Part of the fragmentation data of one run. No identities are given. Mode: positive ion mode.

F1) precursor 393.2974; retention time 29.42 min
<pre>
m=281.153 i=100
m=149.095 i=23
m=150.094 i=22
m=282.039 i=11
m=279.012 i=7
m=207.067 i=6
m=312.181 i=6
m=324.280 i=5
m=166.934 i=5
m=293.228 i=5
m=256.949 i=4
m=350.052 i=4
m=333.176 i=4
m=310.186 i=3
m=280.023 i=3
m=266.859 i=3
m=260.095 i=2
m=151.117 i=2
m=324.804 i=2
m=183.235 i=2
</pre>

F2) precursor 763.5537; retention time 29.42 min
<pre>
m=393.318 i=100
m=603.388 i=21
m=727.806 i=19
m=627.688 i=18
m=568.808 i=15
m=654.759 i=12
m=694.557 i=10
m=693.929 i=9
m=689.176 i=9
m=390.726 i=8
m=430.103 i=8
m=358.207 i=8
m=709.252 i=8
m=647.902 i=7
m=489.280 i=7
m=649.238 i=7
m=548.923 i=7
m=587.377 i=7
m=652.380 i=6
m=646.895 i=6
m=636.521 i=6
m=626.526 i=6
m=706.363 i=6
m=705.122 i=5
m=576.615 i=5
m=575.367 i=5
m=702.032 i=4
m=735.671 i=4
</pre>

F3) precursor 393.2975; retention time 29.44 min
<pre>
m=149.003 i=100
m=281.142 i=87
m=150.042 i=26
m=256.910 i=17
m=279.973 i=9
m=207.067 i=9
m=168.034 i=7
m=378.050 i=6
m=312.195 i=5
m=167.073 i=5
m=351.100 i=4
m=248.310 i=4
m=324.728 i=4
m=282.034 i=4
m=347.336 i=3
m=364.212 i=3
m=309.247 i=3
m=266.790 i=3
m=287.284 i=3
m=292.151 i=3
m=274.948 i=3
m=218.873 i=3
m=306.199 i=3
m=277.204 i=2
m=193.924 i=2
m=250.867 i=2
m=311.275 i=2
</pre>

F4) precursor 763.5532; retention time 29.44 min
<pre>
m=393.248 i=100
m=728.948 i=33
m=694.632 i=31
m=577.244 i=26
m=671.896 i=22
m=716.757 i=22
m=568.684 i=18
m=643.414 i=16
m=626.823 i=15
m=717.696 i=13
m=570.021 i=13
m=702.951 i=12
m=484.250 i=12
m=522.513 i=12
m=636.265 i=12
m=708.982 i=11
m=561.255 i=11
m=710.143 i=11
m=663.117 i=10
m=447.160 i=9
m=264.962 i=8
m=414.945 i=8
m=419.419 i=8
m=634.120 i=8
m=309.125 i=7
m=647.118 i=7
m=650.963 i=7
m=491.130 i=7
</pre>

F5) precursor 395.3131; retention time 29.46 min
<pre>
m=282.079 i=100
m=349.080 i=75
m=312.365 i=74
m=326.807 i=71
m=339.383 i=69
m=337.320 i=61
m=279.182 i=60
m=325.897 i=54
m=353.050 i=53
m=267.112 i=46
m=217.154 i=46
m=173.050 i=44
m=254.163 i=43
m=259.022 i=40
m=209.141 i=37
m=342.932 i=36
m=206.814 i=32
m=310.220 i=31
m=269.145 i=30
m=276.977 i=30
m=280.895 i=28
m=230.278 i=28
m=316.867 i=27
m=365.125 i=25
m=335.918 i=22
m=261.947 i=19
m=366.247 i=18
m=322.191 i=17
</pre>

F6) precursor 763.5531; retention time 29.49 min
<pre>
m=694.611 i=100
m=628.005 i=58
m=626.669 i=46
m=703.276 i=42
m=716.685 i=36
m=662.665 i=32
m=241.082 i=31
m=558.968 i=31
m=510.061 i=30
m=604.434 i=28
m=645.566 i=25
m=681.916 i=23
m=281.979 i=22
m=314.946 i=20
m=441.150 i=20
m=579.279 i=20
m=502.824 i=19
m=717.745 i=19
m=728.114 i=16
m=706.621 i=14
m=726.880 i=14
m=522.836 i=13
m=393.277 i=13
m=679.382 i=12
m=473.442 i=10
m=620.032 i=10
m=648.718 i=9
m=500.711 i=9
</pre>

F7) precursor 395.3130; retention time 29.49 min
<pre>
m=312.157 i=100
m=353.281 i=87
m=282.177 i=87
m=258.973 i=73
m=326.885 i=72
m=260.057 i=70
m=352.250 i=53
m=269.124 i=44
m=354.298 i=44
m=278.085 i=39
m=348.172 i=37
m=337.151 i=37
m=335.205 i=36
m=312.975 i=35
m=338.668 i=34
m=276.742 i=34
m=143.825 i=33
m=369.164 i=32
m=328.144 i=25
m=209.041 i=24
m=294.780 i=22
m=350.675 i=21
m=234.163 i=20
m=339.411 i=19
m=302.044 i=18
m=242.112 i=17
m=199.084 i=17
m=324.192 i=15
</pre>

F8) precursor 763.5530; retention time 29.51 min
<pre>
m=678.048 i=100
m=646.821 i=94
m=636.491 i=78
m=603.433 i=72
m=665.168 i=71
m=716.895 i=60
m=721.748 i=60
m=560.825 i=52
m=677.115 i=42
m=694.765 i=42
m=717.996 i=31
m=407.282 i=30
m=594.114 i=27
m=626.916 i=26
m=393.123 i=25
m=701.903 i=23
m=390.796 i=22
m=619.693 i=21
m=283.199 i=17
m=715.453 i=17
m=506.526 i=16
m=253.110 i=15
m=358.281 i=15
m=569.866 i=14
m=703.529 i=14
m=590.609 i=13
m=528.805 i=13
m=380.465 i=13
</pre>

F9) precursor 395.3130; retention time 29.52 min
<pre>
m=282.248 i=100
m=326.897 i=45
m=312.028 i=39
m=337.138 i=35
m=260.162 i=32
m=268.825 i=28
m=209.143 i=28
m=359.204 i=27
m=338.173 i=25
m=319.060 i=21
m=230.136 i=19
m=315.166 i=18
m=289.995 i=17
m=278.082 i=17
m=257.002 i=16
m=361.312 i=16
m=305.371 i=15
m=352.267 i=14
m=283.290 i=14
m=267.072 i=14
m=228.130 i=13
m=296.071 i=12
m=327.831 i=12
m=259.004 i=11
m=134.087 i=11
m=263.196 i=10
m=309.131 i=10
m=182.028 i=8
</pre>

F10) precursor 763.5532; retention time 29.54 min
<pre>
m=694.741 i=100
m=678.113 i=80
m=717.562 i=78
m=636.435 i=47
m=558.989 i=42
m=607.488 i=35
m=726.821 i=32
m=715.972 i=29
m=341.169 i=27
m=647.117 i=24
m=705.292 i=22
m=646.533 i=22
m=541.177 i=20
m=651.527 i=20
m=423.203 i=20
m=601.369 i=19
m=514.494 i=17
m=564.148 i=17
m=704.534 i=16
m=579.195 i=14
m=632.024 i=12
m=695.941 i=12
m=568.713 i=12
m=494.544 i=12
m=457.195 i=11
m=440.216 i=10
m=643.964 i=10
m=604.470 i=9
</pre>

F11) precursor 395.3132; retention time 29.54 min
<pre>
m=311.119 i=100
m=349.194 i=84
m=326.980 i=65
m=282.185 i=63
m=353.704 i=63
m=266.934 i=56
m=259.892 i=54
m=238.273 i=51
m=165.813 i=49
m=278.735 i=42
m=361.388 i=39
m=214.160 i=37
m=351.251 i=30
m=359.079 i=27
m=339.245 i=26
m=254.081 i=20
m=367.213 i=20
m=207.033 i=18
m=278.114 i=18
m=276.703 i=17
m=322.878 i=17
m=327.879 i=16
m=351.967 i=16
m=210.197 i=16
m=308.943 i=15
m=283.216 i=13
m=268.881 i=10
m=249.302 i=10
</pre>

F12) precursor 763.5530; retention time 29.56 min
<pre>
m=423.129 i=100
m=705.448 i=91
m=626.623 i=91
m=580.815 i=88
m=717.036 i=85
m=646.523 i=84
m=397.385 i=56
m=636.144 i=50
m=636.770 i=47
m=510.224 i=46
m=704.533 i=38
m=677.660 i=36
m=522.260 i=36
m=557.403 i=33
m=627.159 i=31
m=567.160 i=31
m=428.323 i=29
m=643.289 i=29
m=367.455 i=28
m=517.423 i=28
m=490.920 i=27
m=552.539 i=27
m=715.445 i=25
m=558.795 i=24
m=559.784 i=24
m=383.156 i=23
m=311.112 i=21
m=394.451 i=20
</pre>

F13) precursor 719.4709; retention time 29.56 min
<pre>
m=491.292 i=100
m=469.214 i=41
m=492.272 i=19
m=593.401 i=8
m=470.325 i=5
m=453.384 i=5
m=327.205 i=4
m=579.252 i=4
m=467.092 i=3
m=538.345 i=2
</pre>

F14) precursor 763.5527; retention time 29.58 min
<pre>
m=694.708 i=100
m=717.106 i=31
m=704.476 i=22
m=705.118 i=22
m=455.304 i=18
m=685.914 i=16
m=442.058 i=16
m=719.214 i=15
m=636.433 i=15
m=646.899 i=13
m=393.472 i=12
m=529.027 i=11
m=579.331 i=10
m=415.288 i=10
m=679.153 i=10
m=527.865 i=9
m=559.378 i=9
m=610.425 i=9
m=569.700 i=9
m=651.829 i=8
m=661.528 i=8
m=582.957 i=8
m=459.114 i=8
m=602.277 i=8
m=261.127 i=7
m=546.458 i=7
m=577.613 i=7
m=558.711 i=6
</pre>

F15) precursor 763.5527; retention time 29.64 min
<pre>
m=694.844 i=100
m=694.328 i=79
m=636.844 i=68
m=626.985 i=47
m=604.628 i=45
m=666.736 i=43
m=578.661 i=42
m=270.095 i=37
m=508.566 i=35
m=455.077 i=33
m=679.401 i=31
m=718.255 i=30
m=660.887 i=26
m=643.368 i=25
m=506.203 i=23
m=717.118 i=21
m=733.417 i=21
m=646.607 i=19
m=696.078 i=18
m=257.046 i=17
m=704.532 i=16
m=429.420 i=15
m=493.504 i=15
m=645.419 i=14
m=575.283 i=14
m=506.836 i=13
m=690.030 i=11
m=647.124 i=11
</pre>

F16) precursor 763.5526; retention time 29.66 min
<pre>
m=694.627 i=100
m=626.797 i=85
m=705.200 i=49
m=647.178 i=39
m=595.615 i=34
m=531.262 i=29
m=521.355 i=28
m=695.961 i=26
m=636.039 i=25
m=552.807 i=22
m=524.228 i=21
m=711.448 i=21
m=582.480 i=19
m=507.143 i=19
m=648.046 i=15
m=645.491 i=15
m=498.192 i=14
m=430.041 i=13
m=341.787 i=13
m=478.290 i=12
m=627.415 i=12
m=726.798 i=12
m=671.047 i=11
m=573.690 i=10
m=626.130 i=10
m=552.034 i=10
m=523.393 i=9
m=532.029 i=9
</pre>

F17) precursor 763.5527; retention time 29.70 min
<pre>
m=717.484 i=100
m=694.543 i=89
m=704.762 i=55
m=726.654 i=37
m=678.655 i=36
m=705.404 i=33
m=635.451 i=31
m=239.066 i=26
m=695.140 i=23
m=717.989 i=23
m=706.095 i=20
m=260.953 i=17
m=703.619 i=15
m=599.966 i=13
m=634.114 i=12
m=343.119 i=12
m=734.964 i=12
m=655.788 i=12
m=547.292 i=11
m=627.024 i=10
m=275.139 i=10
m=580.860 i=10
m=508.383 i=9
m=529.115 i=9
m=718.629 i=9
m=689.623 i=8
m=630.364 i=8
m=715.708 i=7
</pre>

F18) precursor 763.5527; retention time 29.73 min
<pre>
m=694.498 i=100
m=647.489 i=88
m=636.382 i=70
m=704.451 i=38
m=716.908 i=35
m=592.701 i=30
m=705.238 i=28
m=502.726 i=27
m=627.456 i=21
m=354.951 i=21
m=533.004 i=21
m=626.656 i=20
m=576.949 i=20
m=726.588 i=19
m=607.533 i=18
m=352.032 i=18
m=601.785 i=16
m=718.696 i=15
m=648.619 i=14
m=602.554 i=14
m=467.443 i=14
m=551.868 i=14
m=717.614 i=14
m=696.291 i=14
m=653.375 i=13
m=511.122 i=13
m=695.025 i=13
m=521.334 i=13
</pre>

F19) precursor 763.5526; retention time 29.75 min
<pre>
m=717.491 i=100
m=705.410 i=89
m=694.466 i=85
m=419.853 i=80
m=626.886 i=64
m=490.168 i=59
m=636.775 i=50
m=703.655 i=40
m=678.670 i=28
m=569.290 i=23
m=509.766 i=22
m=252.947 i=22
m=695.538 i=22
m=726.086 i=21
m=560.674 i=21
m=627.441 i=21
m=646.297 i=20
m=679.458 i=18
m=568.108 i=17
m=651.775 i=17
m=646.798 i=16
m=653.027 i=14
m=548.971 i=14
m=727.942 i=13
m=309.359 i=13
m=716.859 i=12
m=707.438 i=12
m=564.717 i=12
</pre>

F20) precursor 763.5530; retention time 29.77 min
<pre>
m=694.659 i=100
m=410.390 i=95
m=626.555 i=85
m=636.545 i=54
m=600.833 i=50
m=663.387 i=46
m=659.766 i=34
m=703.830 i=24
m=351.240 i=22
m=705.145 i=20
m=646.921 i=20
m=527.625 i=19
m=725.583 i=19
m=524.922 i=17
m=227.058 i=17
m=643.372 i=16
m=348.283 i=16
m=559.408 i=14
m=393.924 i=14
m=682.137 i=14
m=635.293 i=13
m=490.709 i=13
m=255.869 i=10
m=610.357 i=10
m=296.785 i=9
m=724.784 i=9
m=717.778 i=8
m=522.025 i=8
</pre>

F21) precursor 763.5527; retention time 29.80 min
<pre>
m=694.788 i=100
m=629.372 i=51
m=636.252 i=40
m=716.965 i=30
m=677.737 i=29
m=702.561 i=28
m=626.789 i=25
m=599.081 i=25
m=706.660 i=21
m=721.589 i=20
m=644.747 i=19
m=331.057 i=15
m=731.533 i=15
m=524.286 i=15
m=484.789 i=14
m=708.729 i=13
m=549.650 i=13
m=665.576 i=13
m=637.534 i=13
m=679.012 i=12
m=568.779 i=12
m=578.615 i=12
m=622.711 i=11
m=705.270 i=11
m=609.783 i=11
m=647.530 i=10
m=636.914 i=9
m=488.455 i=9
</pre>

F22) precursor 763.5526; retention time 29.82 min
<pre>
m=694.511 i=100
m=636.727 i=77
m=727.703 i=71
m=706.985 i=43
m=543.728 i=42
m=636.144 i=41
m=726.897 i=40
m=716.608 i=32
m=464.994 i=32
m=532.598 i=28
m=604.497 i=24
m=656.872 i=22
m=695.693 i=22
m=704.286 i=21
m=717.701 i=20
m=566.777 i=17
m=678.192 i=15
m=600.806 i=15
m=572.117 i=15
m=613.293 i=13
m=634.122 i=12
m=601.532 i=11
m=703.637 i=10
m=519.111 i=9
m=602.367 i=9
m=645.917 i=6
m=655.083 i=5
m=699.250 i=4
</pre>

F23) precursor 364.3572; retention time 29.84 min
<pre>
m=282.273 i=100
m=247.182 i=30
m=283.272 i=17
m=182.126 i=14
m=308.327 i=13
m=135.107 i=13
m=196.132 i=12
m=294.265 i=12
m=149.150 i=12
m=210.128 i=12
m=265.218 i=12
m=280.227 i=8
m=266.309 i=8
m=224.216 i=7
m=163.165 i=7
m=191.229 i=7
m=248.192 i=7
m=296.805 i=6
m=168.176 i=5
m=323.351 i=4
m=111.152 i=4
m=322.379 i=4
m=252.207 i=4
m=165.059 i=4
m=151.121 i=4
m=209.154 i=3
m=150.055 i=3
m=226.219 i=3
</pre>

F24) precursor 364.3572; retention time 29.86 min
<pre>
m=282.252 i=100
m=247.241 i=34
m=265.259 i=20
m=283.233 i=16
m=196.188 i=15
m=149.032 i=13
m=135.086 i=10
m=280.273 i=10
m=224.223 i=9
m=294.278 i=9
m=121.116 i=8
m=308.293 i=8
m=210.182 i=8
m=266.169 i=7
m=238.121 i=7
m=182.080 i=6
m=168.150 i=5
m=252.195 i=5
m=142.070 i=4
m=322.301 i=4
m=151.125 i=3
m=296.991 i=3
m=128.037 i=3
m=153.160 i=3
m=156.206 i=3
m=125.078 i=3
m=295.287 i=3
m=309.325 i=3
</pre>

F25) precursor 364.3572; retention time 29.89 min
<pre>
m=282.194 i=100
m=247.229 i=33
m=265.250 i=17
m=135.120 i=17
m=283.292 i=15
m=196.106 i=14
m=149.104 i=14
m=308.301 i=12
m=224.155 i=11
m=210.194 i=11
m=280.293 i=11
m=163.105 i=10
m=294.286 i=10
m=121.076 i=9
m=177.160 i=9
m=182.082 i=9
m=266.147 i=9
m=238.237 i=9
m=191.144 i=7
m=322.331 i=5
m=111.040 i=5
m=128.145 i=5
m=123.154 i=5
m=168.149 i=5
m=109.053 i=4
m=165.120 i=4
m=205.248 i=4
m=139.122 i=3
</pre>

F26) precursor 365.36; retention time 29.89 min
<pre>
m=282.270 i=100
m=284.231 i=44
m=247.249 i=32
m=283.184 i=20
m=265.285 i=19
m=196.112 i=16
m=149.145 i=15
m=294.284 i=14
m=210.192 i=13
m=135.181 i=13
m=224.183 i=13
m=266.294 i=12
m=121.129 i=11
m=308.255 i=11
m=182.097 i=10
m=163.172 i=9
m=280.280 i=8
m=177.141 i=8
m=107.145 i=7
m=238.178 i=7
m=252.274 i=7
m=248.315 i=7
m=168.178 i=7
m=191.183 i=6
m=322.334 i=6
m=156.160 i=4
m=125.026 i=4
m=198.139 i=4
</pre>

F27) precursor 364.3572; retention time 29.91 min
<pre>
m=282.216 i=100
m=247.207 i=27
m=308.238 i=16
m=265.252 i=16
m=283.225 i=15
m=196.134 i=15
m=135.069 i=15
m=210.147 i=14
m=149.119 i=13
m=294.233 i=12
m=266.223 i=12
m=224.144 i=12
m=163.142 i=11
m=280.225 i=10
m=121.058 i=9
m=177.149 i=7
m=238.173 i=7
m=252.283 i=7
m=322.269 i=5
m=107.126 i=5
m=191.116 i=5
m=114.120 i=5
m=168.152 i=4
m=111.089 i=4
m=226.930 i=4
m=109.042 i=4
m=123.074 i=4
m=170.171 i=4
</pre>

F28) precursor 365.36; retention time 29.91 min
<pre>
m=282.251 i=100
m=284.288 i=36
m=247.249 i=31
m=265.232 i=20
m=283.179 i=19
m=135.108 i=17
m=149.125 i=14
m=210.150 i=13
m=196.118 i=13
m=308.242 i=12
m=182.059 i=12
m=177.171 i=10
m=191.177 i=9
m=224.161 i=9
m=266.251 i=9
m=294.263 i=9
m=280.226 i=8
m=121.112 i=8
m=252.183 i=7
m=168.126 i=7
m=163.096 i=7
m=248.222 i=6
m=238.180 i=5
m=322.400 i=4
m=123.158 i=4
m=114.035 i=4
m=111.075 i=4
m=125.080 i=4
</pre>

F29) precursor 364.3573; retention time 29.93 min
<pre>
m=282.220 i=100
m=247.164 i=30
m=265.226 i=19
m=196.037 i=14
m=283.264 i=13
m=210.167 i=13
m=182.124 i=12
m=135.093 i=11
m=252.225 i=8
m=238.150 i=8
m=266.289 i=8
m=224.168 i=7
m=308.220 i=7
m=163.186 i=7
m=294.309 i=6
m=121.155 i=6
m=248.268 i=6
m=142.161 i=5
m=107.046 i=5
m=280.209 i=5
m=114.144 i=4
m=191.151 i=4
m=226.943 i=4
m=177.219 i=4
m=128.124 i=3
m=123.048 i=3
m=156.172 i=3
m=126.132 i=3
</pre>

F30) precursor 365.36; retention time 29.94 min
<pre>
m=282.263 i=100
m=284.272 i=56
m=247.232 i=40
m=265.253 i=21
m=283.303 i=20
m=135.125 i=17
m=210.155 i=17
m=149.144 i=15
m=266.174 i=13
m=182.174 i=12
m=238.200 i=12
m=294.274 i=12
m=280.260 i=10
m=308.299 i=8
m=252.220 i=8
m=224.190 i=8
m=322.318 i=7
m=191.143 i=6
m=109.077 i=6
m=168.137 i=6
m=111.130 i=6
m=139.142 i=5
m=153.072 i=5
m=114.055 i=5
m=240.213 i=5
m=184.186 i=4
m=107.137 i=4
m=205.135 i=4
</pre>

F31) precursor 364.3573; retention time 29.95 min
<pre>
m=282.251 i=100
m=247.237 i=33
m=283.284 i=18
m=135.099 i=17
m=265.233 i=17
m=196.160 i=14
m=149.117 i=14
m=210.178 i=13
m=266.241 i=13
m=308.254 i=9
m=252.218 i=9
m=182.220 i=8
m=280.274 i=8
m=177.208 i=8
m=121.118 i=8
m=224.063 i=7
m=168.108 i=7
m=322.180 i=6
m=191.128 i=6
m=114.122 i=6
m=238.172 i=6
m=128.162 i=5
m=167.148 i=5
m=226.902 i=4
m=123.068 i=4
m=165.047 i=4
m=142.105 i=4
m=153.080 i=4
</pre>

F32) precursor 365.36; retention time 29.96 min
<pre>
m=282.292 i=100
m=284.281 i=54
m=247.252 i=29
m=265.251 i=21
m=283.211 i=17
m=266.273 i=13
m=196.163 i=13
m=280.278 i=13
m=224.195 i=12
m=210.164 i=11
m=182.148 i=11
m=149.177 i=9
m=238.130 i=9
m=308.368 i=8
m=163.161 i=8
m=121.158 i=8
m=248.201 i=6
m=114.099 i=5
m=205.248 i=4
m=111.120 i=3
m=211.029 i=3
m=153.096 i=3
m=150.151 i=3
m=322.263 i=3
m=125.115 i=3
m=267.275 i=3
m=128.154 i=2
m=198.118 i=2
</pre>

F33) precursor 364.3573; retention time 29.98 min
<pre>
m=282.221 i=100
m=247.199 i=36
m=265.200 i=20
m=135.028 i=16
m=266.226 i=15
m=149.164 i=13
m=182.101 i=13
m=294.311 i=12
m=283.227 i=11
m=308.248 i=11
m=252.217 i=11
m=163.065 i=10
m=121.111 i=10
m=224.252 i=10
m=248.243 i=8
m=238.244 i=7
m=168.118 i=6
m=191.131 i=6
m=177.144 i=5
m=280.198 i=5
m=123.143 i=5
m=322.196 i=4
m=114.128 i=4
m=225.175 i=4
m=137.157 i=4
m=226.917 i=3
m=305.071 i=2
m=142.095 i=2
</pre>

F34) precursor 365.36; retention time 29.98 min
<pre>
m=282.268 i=100
m=284.310 i=55
m=247.213 i=34
m=283.187 i=18
m=266.259 i=16
m=265.252 i=15
m=196.232 i=14
m=149.129 i=14
m=294.251 i=12
m=210.194 i=12
m=308.275 i=12
m=163.196 i=11
m=182.108 i=11
m=280.283 i=11
m=191.126 i=9
m=238.202 i=8
m=224.165 i=8
m=121.067 i=6
m=252.174 i=6
m=114.095 i=5
m=111.138 i=5
m=177.185 i=5
m=107.074 i=5
m=248.119 i=4
m=322.346 i=4
m=123.026 i=4
m=128.034 i=3
m=295.339 i=3
</pre>

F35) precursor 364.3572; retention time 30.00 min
<pre>
m=282.268 i=100
m=247.192 i=29
m=265.185 i=21
m=283.249 i=17
m=196.103 i=16
m=163.131 i=15
m=210.181 i=15
m=308.243 i=14
m=135.152 i=13
m=266.260 i=13
m=149.075 i=13
m=294.312 i=12
m=238.205 i=11
m=182.129 i=10
m=121.068 i=10
m=191.102 i=7
m=280.263 i=6
m=128.136 i=6
m=322.199 i=5
m=252.276 i=5
m=168.130 i=5
m=264.217 i=5
m=125.096 i=5
m=114.150 i=4
m=248.259 i=4
m=107.073 i=4
m=205.022 i=3
m=226.899 i=3
</pre>

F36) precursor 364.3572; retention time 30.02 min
<pre>
m=282.257 i=100
m=247.150 i=39
m=265.232 i=24
m=135.068 i=20
m=283.267 i=17
m=149.150 i=15
m=210.238 i=14
m=308.239 i=13
m=266.286 i=11
m=238.125 i=8
m=322.350 i=8
m=163.162 i=7
m=121.099 i=7
m=294.225 i=7
m=224.213 i=7
m=182.212 i=7
m=168.199 i=6
m=191.169 i=4
m=295.219 i=4
m=296.970 i=4
m=142.056 i=4
m=114.087 i=3
m=227.100 i=3
m=209.220 i=3
m=309.241 i=3
m=111.071 i=3
m=239.102 i=3
m=151.166 i=2
</pre>

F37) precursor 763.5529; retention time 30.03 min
<pre>
m=694.543 i=100
m=626.858 i=69
m=677.890 i=59
m=357.360 i=49
m=695.799 i=46
m=581.976 i=43
m=706.334 i=41
m=682.340 i=38
m=609.506 i=38
m=626.141 i=37
m=695.049 i=35
m=466.984 i=32
m=569.180 i=32
m=717.953 i=30
m=698.414 i=29
m=637.499 i=24
m=692.649 i=24
m=726.615 i=20
m=717.197 i=19
m=605.467 i=17
m=647.547 i=16
m=680.695 i=16
m=716.334 i=15
m=619.780 i=15
m=636.207 i=15
m=645.467 i=14
m=602.611 i=13
m=281.037 i=13
</pre>

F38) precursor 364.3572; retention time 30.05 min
<pre>
m=282.298 i=100
m=247.217 i=29
m=149.081 i=16
m=196.127 i=15
m=265.312 i=15
m=283.317 i=15
m=308.269 i=10
m=224.192 i=10
m=163.163 i=9
m=121.111 i=8
m=266.239 i=8
m=191.186 i=6
m=248.163 i=6
m=294.321 i=6
m=252.277 i=5
m=128.170 i=5
m=209.066 i=4
m=114.033 i=4
m=126.142 i=4
m=309.267 i=4
m=297.100 i=4
m=322.191 i=4
m=125.169 i=3
m=153.096 i=3
m=264.208 i=3
m=136.065 i=3
m=227.107 i=3
m=294.998 i=3
</pre>

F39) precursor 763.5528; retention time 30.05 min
<pre>
m=577.708 i=100
m=595.231 i=77
m=694.787 i=63
m=249.999 i=50
m=636.714 i=50
m=588.379 i=49
m=510.439 i=48
m=678.272 i=46
m=695.663 i=42
m=601.469 i=34
m=578.918 i=30
m=626.621 i=30
m=609.566 i=28
m=644.780 i=27
m=642.663 i=26
m=621.911 i=24
m=347.246 i=22
m=653.206 i=19
m=490.545 i=19
m=722.585 i=19
m=716.541 i=19
m=606.539 i=19
m=696.459 i=19
m=642.111 i=18
m=242.205 i=18
m=635.501 i=18
m=706.629 i=17
m=489.870 i=16
</pre>

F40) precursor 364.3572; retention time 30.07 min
<pre>
m=282.254 i=100
m=247.222 i=36
m=283.226 i=16
m=265.164 i=16
m=238.251 i=14
m=308.172 i=13
m=182.113 i=13
m=135.094 i=13
m=196.249 i=12
m=280.259 i=10
m=294.284 i=10
m=121.053 i=10
m=149.071 i=10
m=224.133 i=9
m=248.267 i=9
m=163.175 i=9
m=177.214 i=7
m=168.125 i=7
m=191.170 i=6
m=252.213 i=5
m=226.903 i=5
m=107.099 i=5
m=125.155 i=5
m=111.015 i=4
m=322.371 i=4
m=184.232 i=4
m=153.106 i=4
m=126.105 i=4
</pre>

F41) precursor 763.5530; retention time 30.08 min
<pre>
m=716.775 i=100
m=694.453 i=65
m=627.961 i=50
m=510.819 i=45
m=636.717 i=43
m=695.494 i=43
m=637.269 i=40
m=646.866 i=36
m=687.174 i=27
m=617.808 i=24
m=659.651 i=22
m=695.994 i=21
m=601.280 i=20
m=327.093 i=20
m=603.369 i=18
m=508.562 i=18
m=678.634 i=17
m=540.364 i=17
m=663.422 i=17
m=422.846 i=17
m=643.587 i=15
m=685.446 i=15
m=281.207 i=13
m=522.502 i=13
m=595.444 i=12
m=363.277 i=12
m=275.275 i=11
m=705.358 i=10
</pre>

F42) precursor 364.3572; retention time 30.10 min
<pre>
m=282.268 i=100
m=247.222 i=29
m=135.116 i=17
m=283.222 i=16
m=265.216 i=16
m=163.141 i=15
m=196.116 i=14
m=210.175 i=14
m=149.093 i=13
m=308.221 i=11
m=238.237 i=10
m=224.236 i=10
m=182.129 i=10
m=280.290 i=10
m=177.149 i=7
m=266.164 i=7
m=191.154 i=7
m=121.156 i=6
m=168.144 i=6
m=322.265 i=6
m=252.246 i=5
m=123.093 i=5
m=128.127 i=5
m=107.055 i=5
m=142.131 i=4
m=139.032 i=4
m=124.980 i=3
m=248.293 i=3
</pre>

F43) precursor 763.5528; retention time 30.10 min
<pre>
m=716.921 i=100
m=580.326 i=79
m=627.703 i=62
m=694.777 i=60
m=636.816 i=60
m=644.562 i=56
m=704.254 i=53
m=694.221 i=50
m=695.341 i=40
m=570.513 i=40
m=345.078 i=36
m=505.479 i=35
m=602.332 i=35
m=342.838 i=32
m=545.080 i=32
m=506.924 i=28
m=626.865 i=28
m=672.648 i=27
m=667.244 i=24
m=559.504 i=22
m=480.451 i=18
m=377.213 i=17
m=528.417 i=17
m=637.367 i=17
m=504.792 i=16
m=619.129 i=15
m=607.454 i=14
m=708.367 i=14
</pre>

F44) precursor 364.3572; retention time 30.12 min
<pre>
m=282.194 i=100
m=247.163 i=39
m=265.210 i=21
m=196.137 i=21
m=283.296 i=17
m=210.161 i=14
m=266.250 i=13
m=135.161 i=13
m=308.245 i=13
m=224.207 i=12
m=163.121 i=11
m=252.267 i=11
m=121.039 i=11
m=182.151 i=10
m=238.146 i=9
m=248.201 i=8
m=191.228 i=8
m=294.231 i=7
m=280.206 i=7
m=128.153 i=7
m=142.174 i=4
m=156.144 i=4
m=123.096 i=4
m=226.942 i=4
m=125.049 i=4
m=168.151 i=4
m=137.136 i=3
m=167.150 i=3
</pre>

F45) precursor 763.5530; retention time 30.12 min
<pre>
m=702.508 i=100
m=694.671 i=60
m=704.963 i=58
m=695.274 i=56
m=636.613 i=47
m=718.078 i=43
m=536.326 i=43
m=627.076 i=42
m=564.475 i=34
m=558.554 i=34
m=624.115 i=34
m=557.315 i=28
m=430.991 i=28
m=656.426 i=27
m=634.823 i=24
m=700.296 i=24
m=570.287 i=21
m=717.462 i=20
m=637.587 i=20
m=316.705 i=20
m=705.779 i=19
m=466.409 i=18
m=659.129 i=18
m=566.796 i=14
m=627.712 i=13
m=677.474 i=13
m=429.276 i=12
m=568.804 i=12
</pre>

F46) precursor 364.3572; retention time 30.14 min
<pre>
m=282.265 i=100
m=247.207 i=29
m=265.273 i=17
m=196.198 i=16
m=283.194 i=16
m=210.242 i=15
m=308.284 i=13
m=149.125 i=12
m=266.210 i=12
m=135.062 i=12
m=182.214 i=10
m=163.160 i=10
m=252.242 i=9
m=238.277 i=9
m=280.335 i=8
m=109.124 i=7
m=294.210 i=7
m=177.206 i=7
m=224.133 i=6
m=191.092 i=6
m=168.215 i=6
m=107.080 i=6
m=170.183 i=5
m=139.152 i=4
m=165.201 i=4
m=296.780 i=4
m=295.756 i=4
m=248.209 i=3
</pre>

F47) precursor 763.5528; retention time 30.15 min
<pre>
m=636.640 i=100
m=706.375 i=93
m=645.369 i=59
m=626.607 i=49
m=635.060 i=48
m=695.887 i=34
m=703.985 i=34
m=643.424 i=30
m=503.154 i=29
m=691.668 i=28
m=596.239 i=28
m=735.241 i=25
m=510.010 i=24
m=604.564 i=23
m=716.117 i=22
m=587.671 i=21
m=453.296 i=21
m=648.195 i=19
m=582.165 i=17
m=216.028 i=17
m=709.542 i=17
m=482.132 i=16
m=659.627 i=15
m=396.166 i=14
m=635.802 i=14
m=702.783 i=12
m=342.966 i=10
m=371.213 i=7
</pre>

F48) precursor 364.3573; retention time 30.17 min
<pre>
m=282.214 i=100
m=247.109 i=31
m=265.234 i=26
m=283.313 i=21
m=149.179 i=16
m=226.872 i=15
m=135.124 i=14
m=163.149 i=13
m=308.244 i=13
m=224.078 i=12
m=210.088 i=12
m=294.297 i=11
m=196.205 i=11
m=182.170 i=9
m=266.172 i=9
m=238.175 i=9
m=248.295 i=8
m=280.212 i=7
m=128.136 i=7
m=252.210 i=6
m=126.109 i=6
m=107.126 i=6
m=114.030 i=6
m=111.104 i=6
m=142.100 i=5
m=109.093 i=5
m=123.100 i=4
m=253.239 i=4
</pre>

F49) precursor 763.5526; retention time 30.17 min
<pre>
m=696.144 i=100
m=636.288 i=79
m=626.819 i=73
m=717.616 i=65
m=694.413 i=65
m=569.158 i=56
m=716.844 i=36
m=656.368 i=34
m=728.906 i=33
m=495.262 i=33
m=668.642 i=32
m=677.503 i=23
m=653.013 i=23
m=691.651 i=22
m=523.029 i=21
m=706.377 i=20
m=579.956 i=20
m=653.626 i=19
m=521.117 i=18
m=559.031 i=18
m=633.112 i=15
m=486.284 i=15
m=695.296 i=13
m=578.708 i=12
m=663.389 i=12
m=626.278 i=12
m=602.949 i=12
m=592.634 i=10
</pre>

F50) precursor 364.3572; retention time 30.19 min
<pre>
m=282.266 i=100
m=247.202 i=34
m=283.256 i=28
m=265.296 i=24
m=210.156 i=19
m=135.105 i=15
m=196.248 i=14
m=308.282 i=13
m=149.123 i=12
m=252.159 i=12
m=294.364 i=11
m=266.198 i=11
m=224.247 i=9
m=238.225 i=9
m=182.230 i=9
m=177.143 i=9
m=163.181 i=8
m=168.076 i=8
m=226.979 i=7
m=322.372 i=7
m=125.143 i=6
m=280.175 i=5
m=164.966 i=5
m=296.993 i=5
m=128.170 i=5
m=107.083 i=4
m=167.213 i=4
m=309.315 i=4
</pre>

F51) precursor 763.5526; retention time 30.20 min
<pre>
m=706.611 i=100
m=637.438 i=81
m=678.236 i=68
m=709.391 i=34
m=490.494 i=32
m=460.995 i=30
m=694.398 i=30
m=371.719 i=29
m=716.921 i=27
m=531.656 i=22
m=636.455 i=22
m=522.846 i=19
m=713.325 i=18
m=578.534 i=17
m=387.317 i=17
m=488.159 i=15
m=704.365 i=14
m=645.544 i=13
m=598.702 i=13
m=648.528 i=11
m=626.803 i=11
m=634.781 i=10
m=584.797 i=10
m=708.872 i=8
m=558.441 i=8
m=695.530 i=7
m=705.209 i=6
m=479.417 i=5
</pre>

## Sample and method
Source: Thalassiosira pseudonana
Instrument: Thermo Scientific LTQ FT Ultra
Method: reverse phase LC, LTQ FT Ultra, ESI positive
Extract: 90:10 water:acetonitrile
Data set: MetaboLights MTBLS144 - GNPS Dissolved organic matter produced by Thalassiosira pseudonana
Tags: Thalassiosira pseudonana
